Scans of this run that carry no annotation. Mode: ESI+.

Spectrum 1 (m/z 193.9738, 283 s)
58.0658 [24] 107.0493 [19] 135.0440 [100] 170.9575 [2] 176.0712 [2]

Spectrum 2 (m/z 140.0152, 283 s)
56.9655 [31] 74.0970 [100] 114.0887 [11] 116.9655 [6] 116.9721 [8]

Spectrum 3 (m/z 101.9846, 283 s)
56.9655 [100] 70.0131 [14] 79.0184 [54] 88.0235 [26]

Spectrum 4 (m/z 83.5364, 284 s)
55.0550 [12] 56.0501 [100] 70.0044 [10] 73.0465 [10]

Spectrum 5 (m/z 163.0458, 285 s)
80.9457 [8] 84.9601 [6] 98.9559 [2] 105.0337 [3] 116.9663 [15] 122.0191 [7] 138.0339 [7] 139.9820 [28] 140.0297 [100] 163.0457 [50]

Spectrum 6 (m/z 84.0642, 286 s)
56.0502 [100] 67.0549 [2]

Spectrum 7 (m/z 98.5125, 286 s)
56.9655 [100] 70.0659 [3]

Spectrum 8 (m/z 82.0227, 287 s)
55.0554 [2] 56.9655 [100] 79.0183 [9]

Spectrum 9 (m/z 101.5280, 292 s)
56.9655 [100] 70.0131 [20] 79.0183 [55] 88.0235 [15]

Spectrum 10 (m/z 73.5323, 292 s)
56.0502 [100] 57.0342 [33] 57.0453 [5] 57.0704 [6] 58.0614 [5] 64.9042 [4] 65.9222 [4]

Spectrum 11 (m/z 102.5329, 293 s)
56.9655 [100] 70.0132 [7] 79.0184 [34] 88.0236 [23]

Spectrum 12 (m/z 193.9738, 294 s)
58.0658 [24] 107.0493 [19] 135.0440 [100] 152.9464 [3] 170.9574 [3]

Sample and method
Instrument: Q Exactive Plus
Method: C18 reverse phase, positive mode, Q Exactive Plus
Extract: methanol/dichloromethane/ethyl acetate/acetonitrile 1:1:1:1
Material: backyard soil
Study: Universtiy of Oklahoma USA soils 2019
MassIVE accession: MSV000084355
